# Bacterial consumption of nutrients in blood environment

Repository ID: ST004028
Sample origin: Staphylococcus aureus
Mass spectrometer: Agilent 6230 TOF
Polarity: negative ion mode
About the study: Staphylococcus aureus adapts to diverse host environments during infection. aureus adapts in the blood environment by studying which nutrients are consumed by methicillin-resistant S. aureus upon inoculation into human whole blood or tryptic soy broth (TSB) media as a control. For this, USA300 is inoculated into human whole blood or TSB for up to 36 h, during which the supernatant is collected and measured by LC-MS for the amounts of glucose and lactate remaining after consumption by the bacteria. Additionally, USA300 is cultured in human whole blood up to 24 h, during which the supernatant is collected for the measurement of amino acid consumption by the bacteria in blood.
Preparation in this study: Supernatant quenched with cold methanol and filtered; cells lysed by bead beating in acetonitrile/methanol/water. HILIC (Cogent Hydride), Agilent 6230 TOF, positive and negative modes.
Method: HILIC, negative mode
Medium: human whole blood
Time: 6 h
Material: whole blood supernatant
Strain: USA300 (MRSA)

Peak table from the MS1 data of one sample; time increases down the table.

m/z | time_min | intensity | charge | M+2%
283.709 | 0.86 | 1.3e4 | - | -
216.790 | 0.86 | 1.2e4 | - | -
633.323 | 0.86 | 1.0e4 | 1 | -
402.020 | 0.86 | 9.4e3 | - | -
260.940 | 0.86 | 9.1e3 | - | -
329.656 | 0.86 | 8.9e3 | - | -
555.160 | 0.86 | 7.9e3 | - | -
414.072 | 0.86 | 7.2e3 | - | -
314.722 | 0.86 | 7.0e3 | - | -
269.961 | 0.86 | 7.0e3 | - | -
305.678 | 0.86 | 6.7e3 | - | -
141.915 | 0.88 | 2.0e4 | - | -
476.139 | 0.88 | 1.4e4 | - | -
511.259 | 0.88 | 1.4e4 | - | -
342.039 | 0.88 | 9.6e3 | - | -
198.814 | 0.88 | 9.3e3 | - | -
303.762 | 0.88 | 8.0e3 | - | -
368.157 | 0.88 | 7.4e3 | - | -
316.714 | 0.88 | 6.2e3 | - | -
290.911 | 0.90 | 3.4e4 | - | -
384.066 | 0.90 | 2.2e4 | - | -
382.068 | 0.90 | 2.1e4 | - | -
547.180 | 0.90 | 1.6e4 | 1 | -
800.244 | 0.90 | 1.4e4 | - | -
301.766 | 0.90 | 1.3e4 | - | -
423.080 | 0.90 | 1.2e4 | - | -
675.198 | 0.90 | 1.1e4 | - | -
260.023 | 0.90 | 8.3e3 | - | -
302.924 | 0.90 | 7.9e3 | - | -
444.072 | 0.90 | 7.8e3 | - | -
515.149 | 0.90 | 6.1e3 | - | -
288.914 | 0.91 | 3.0e4 | - | -
201.806 | 0.91 | 2.9e4 | - | -
252.883 | 0.91 | 1.3e4 | - | -
421.080 | 0.91 | 1.0e4 | - | -
925.291 | 0.91 | 9.4e3 | - | -
143.911 | 0.93 | 2.2e4 | - | -
94.924 | 0.93 | 1.4e4 | - | -
84.974 | 0.93 | 1.2e4 | - | -
116.954 | 0.93 | 1.1e4 | - | -
783.504 | 0.95 | 3.0e4 | - | -
207.810 | 0.96 | 3.1e4 | - | -
257.939 | 0.96 | 2.8e4 | - | -
211.801 | 0.96 | 2.2e4 | - | -
727.442 | 0.96 | 2.2e4 | - | -
213.786 | 0.96 | 1.4e4 | - | -
545.408 | 0.98 | 3.5e4 | - | -
577.391 | 0.98 | 3.5e4 | - | -
502.333 | 0.98 | 3.3e4 | - | -
212.927 | 0.98 | 3.3e4 | - | -
391.281 | 0.98 | 3.2e4 | - | -
581.315 | 0.98 | 3.2e4 | - | -
551.334 | 0.98 | 3.2e4 | - | -
423.328 | 0.98 | 3.2e4 | - | -
429.264 | 0.98 | 3.1e4 | - | -
523.425 | 0.98 | 3.1e4 | - | -
551.458 | 0.98 | 3.1e4 | - | -
669.381 | 0.98 | 3.0e4 | - | -
691.407 | 0.98 | 3.0e4 | - | -
627.425 | 0.98 | 2.9e4 | - | -
585.419 | 0.98 | 2.9e4 | - | -
579.491 | 0.98 | 2.9e4 | - | -
587.429 | 0.98 | 2.9e4 | - | -
563.422 | 0.98 | 2.8e4 | - | -
643.365 | 0.98 | 2.7e4 | - | -
697.393 | 0.98 | 2.6e4 | - | -
689.398 | 0.98 | 2.6e4 | - | -
257.941 | 0.98 | 2.6e4 | - | -
699.403 | 0.98 | 2.5e4 | - | -
561.407 | 0.98 | 2.5e4 | - | -
469.329 | 0.98 | 2.5e4 | - | -
558.421 | 0.98 | 2.5e4 | - | -
605.434 | 0.98 | 2.4e4 | - | -
236.888 | 0.98 | 2.3e4 | - | -
506.315 | 0.98 | 2.2e4 | - | -
581.408 | 0.98 | 2.1e4 | - | -
534.277 | 0.98 | 2.0e4 | - | -
695.390 | 0.98 | 1.9e4 | - | -
663.397 | 0.98 | 1.6e4 | - | -
258.874 | 0.98 | 1.4e4 | - | -
170.943 | 0.98 | 1.4e4 | - | -
423.163 | 1.00 | 3.5e4 | - | -
641.386 | 1.00 | 3.3e4 | - | -
559.459 | 1.00 | 3.0e4 | - | -
198.960 | 1.00 | 2.9e4 | - | -
194.933 | 1.00 | 2.7e4 | - | -
425.238 | 1.00 | 2.7e4 | - | -
613.328 | 1.00 | 2.7e4 | - | -
133.950 | 1.00 | 2.6e4 | - | -
419.166 | 1.00 | 2.6e4 | - | -
403.243 | 1.00 | 2.4e4 | - | -
208.786 | 1.00 | 2.4e4 | - | -
417.166 | 1.00 | 2.2e4 | - | -
271.224 | 1.00 | 2.0e4 | - | -
283.923 | 1.00 | 1.9e4 | - | -
240.881 | 1.00 | 1.9e4 | - | -
257.731 | 1.00 | 1.8e4 | - | -
182.821 | 1.00 | 1.7e4 | - | -
259.729 | 1.00 | 1.6e4 | - | -
235.987 | 1.00 | 1.3e4 | - | -
